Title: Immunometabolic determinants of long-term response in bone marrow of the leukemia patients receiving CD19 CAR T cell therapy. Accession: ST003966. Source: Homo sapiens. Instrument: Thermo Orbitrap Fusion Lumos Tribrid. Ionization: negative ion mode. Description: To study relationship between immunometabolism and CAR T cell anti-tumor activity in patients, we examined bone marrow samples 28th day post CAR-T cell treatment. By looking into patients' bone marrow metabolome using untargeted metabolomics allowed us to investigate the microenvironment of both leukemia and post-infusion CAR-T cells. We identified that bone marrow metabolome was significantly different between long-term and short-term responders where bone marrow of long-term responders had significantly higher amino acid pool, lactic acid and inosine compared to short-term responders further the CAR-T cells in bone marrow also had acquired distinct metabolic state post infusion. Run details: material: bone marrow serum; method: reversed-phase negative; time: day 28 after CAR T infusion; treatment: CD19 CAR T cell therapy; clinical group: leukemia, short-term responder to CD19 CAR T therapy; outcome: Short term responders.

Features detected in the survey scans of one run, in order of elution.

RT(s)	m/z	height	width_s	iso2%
50	302.896	3.2e5	7	-
50	812.763	3.1e5	5	-
50	779.760	3.0e5	5	-
50	828.739	3.0e5	5	-
50	649.803	3.0e5	5	-
50	574.777	2.8e5	4	-
50	687.300	2.7e5	4	-
50	536.870	2.5e5	5	-
50	519.844	2.4e5	5	-
50	759.765	2.4e5	4	-
50	478.898	2.4e5	5	-
50	230.909	2.3e5	6	-
50	848.729	2.3e5	5	-
50	720.714	2.2e5	4	-
50	704.735	2.1e5	4	-
50	636.782	2.1e5	4	-
50	692.770	2.1e5	5	-
50	758.749	1.9e5	5	-
50	416.877	1.9e5	5	-
50	653.812	1.9e5	4	-
50	628.791	1.8e5	5	-
50	676.793	1.7e5	5	-
50	437.869	1.7e5	4	-
50	669.778	1.7e5	4	-
51	792.791	1.2e6	4	43
51	556.841	1.1e6	4	-
51	568.823	1.0e6	5	-
51	686.800	8.9e5	4	-
51	613.832	8.3e5	4	-
51	278.907	7.8e5	6	39
51	552.846	7.5e5	5	-
51	698.782	7.0e5	5	-
51	516.897	5.7e5	5	52
51	751.778	5.5e5	4	31
51	460.797	5.5e5	5	-
51	743.789	5.4e5	4	-
51	491.862	5.0e5	4	-
51	811.715	4.7e5	5	-
51	670.822	4.4e5	4	-
51	450.845	4.0e5	6	-
51	218.982	3.8e5	6	-
51	424.844	3.8e5	5	-
51	622.322	3.8e5	4	-
51	605.843	3.6e5	4	-
51	954.703	3.4e5	4	-
51	606.843	3.3e5	4	-
51	174.949	3.2e5	7	-
51	582.803	2.7e5	5	-
51	506.876	2.7e5	5	-
51	554.801	2.4e5	5	-
51	148.950	2.0e5	6	-
51	565.331	2.0e5	4	-
51	814.716	2.0e5	5	-
51	865.758	1.9e5	3	-
51	888.707	1.9e5	4	-
51	881.736	1.7e5	4	-
51	673.797	1.7e5	4	-
51	620.805	1.7e5	4	-
51	538.829	7.1e5	5	-
51	795.738	6.9e5	5	-
51	499.851	6.7e5	4	-
51	938.726	5.6e5	5	37
51	682.804	4.6e5	4	-
51	392.895	4.5e5	5	-
51	782.767	4.1e5	5	37
51	798.744	4.0e5	4	-
51	816.757	4.0e5	4	47
51	634.838	3.5e5	4	91
51	623.817	3.3e5	4	-
51	922.747	3.1e5	4	-
51	809.269	2.0e5	4	-
51	727.812	2.0e5	4	-
51	766.790	2.0e5	4	-
51	306.926	1.8e5	4	-
51	161.046	1.8e5	51	-
51	546.835	1.8e5	5	-
51	608.817	1.8e5	5	-
52	652.811	6.9e5	5	-
52	422.888	6.3e5	5	-
52	679.312	4.0e5	4	-
52	800.779	3.7e5	4	-
52	735.800	3.3e5	4	-
52	650.814	3.3e5	4	-
52	432.854	3.0e5	6	-
52	536.824	2.4e5	5	-
52	537.821	2.4e5	5	-
52	512.824	1.8e5	4	-
52	680.284	1.7e5	4	-
52	178.949	1.2e6	8	-
52	176.960	6.5e5	8	-
52	292.929	5.4e5	6	-
52	876.754	5.3e5	2	-
52	262.930	3.1e5	5	-
52	421.896	2.8e5	4	-
52	296.882	2.4e5	5	-
52	129.056	2.0e5	49	-
52	264.927	1.9e5	5	-
53	600.863	9.2e5	2	32
53	470.904	9.0e5	2	-
53	730.820	6.9e5	2	-
53	151.071	5.3e5	54	-
53	892.733	5.1e5	2	-
53	526.840	4.7e5	2	-
53	606.817	4.7e5	2	-
53	590.838	4.2e5	2	-
53	656.800	3.9e5	3	-
53	176.952	3.9e5	8	-
53	636.811	3.5e5	2	-
53	749.745	2.6e5	5	-
53	130.966	2.6e5	6	-
53	786.762	2.2e5	5	-
53	620.834	1.9e5	2	-
54	396.882	4.1e5	2	-
54	433.872	3.9e5	2	-
54	586.817	2.2e5	6	-
54	826.818	1.3e6	2	-
54	118.966	8.1e5	9	-
54	777.817	6.6e5	4	-
54	708.824	5.1e5	2	-
54	592.837	4.6e5	2	-
54	426.910	4.5e5	2	-
54	524.850	4.0e5	3	-
54	246.936	2.9e5	2	-
55	984.788	1.3e6	2	-
55	681.854	1.0e6	2	-
55	647.860	7.3e5	2	-
55	371.901	7.1e5	5	-
55	738.844	6.4e5	2	-
55	728.812	6.4e5	3	-
55	660.826	6.3e5	2	-
55	334.911	6.0e5	3	-
55	439.889	5.3e5	5	-
55	864.787	5.1e5	2	-
55	796.800	4.9e5	2	-
55	874.817	4.7e5	3	-
55	804.819	4.0e5	4	-
55	668.839	3.9e5	3	-
55	776.813	3.5e5	7	-
55	402.899	3.4e5	2	-
55	750.969	2.9e5	4	-
55	152.117	2.2e5	50	-
55	563.833	2.1e5	2	-
55	817.829	1.3e6	2	-
55	851.821	1.2e6	2	-
55	530.867	1.1e6	5	-
55	775.845	9.6e5	3	-
55	885.816	9.2e5	2	-
55	753.351	7.6e5	3	-
55	900.822	7.5e5	3	-
55	1052.776	7.1e5	2	-
55	692.850	6.9e5	4	-
55	616.875	5.6e5	2	-
55	726.843	5.4e5	2	-
55	707.857	5.2e5	6	-
55	676.873	5.2e5	3	-
55	787.345	5.0e5	3	-
55	643.851	3.4e5	5	-
55	575.864	3.4e5	4	-
55	1036.797	3.4e5	3	-
55	682.982	3.3e5	2	-
56	1058.793	1.3e6	3	-
56	778.855	1.3e6	2	-
56	870.804	1.2e6	4	-
56	744.861	1.0e6	3	-
56	828.824	9.9e5	3	-
56	956.812	9.7e5	3	-
56	812.848	9.3e5	3	-
56	846.842	8.8e5	3	-
56	1126.780	8.5e5	3	-
56	760.837	8.3e5	4	-
56	880.836	7.9e5	2	-
56	462.880	7.5e5	4	-
56	914.830	7.1e5	3	-
56	896.812	6.9e5	3	-
56	710.867	6.7e5	2	-
56	821.339	6.5e5	3	-
56	855.332	6.4e5	3	-
56	794.829	6.4e5	3	-
56	394.892	6.3e5	4	-
56	923.319	6.3e5	2	-
56	862.816	6.1e5	2	-
56	856.832	5.8e5	2	-
56	889.325	5.7e5	2	-
56	507.876	5.7e5	7	-
56	930.804	5.3e5	2	-
56	948.823	4.9e5	2	-
56	982.816	4.9e5	2	-
56	745.362	4.1e5	2	-
56	957.312	3.8e5	2	-
56	538.875	2.9e5	2	-
57	790.354	1.3e6	3	-
57	756.360	1.3e6	4	-
57	722.366	1.3e6	4	-
57	838.853	1.1e6	3	-
57	781.864	1.0e6	3	-
57	713.876	9.8e5	3	-
57	688.373	9.7e5	3	-
57	960.322	8.7e5	3	-
57	1001.801	8.6e5	3	-
57	938.792	8.3e5	3	-
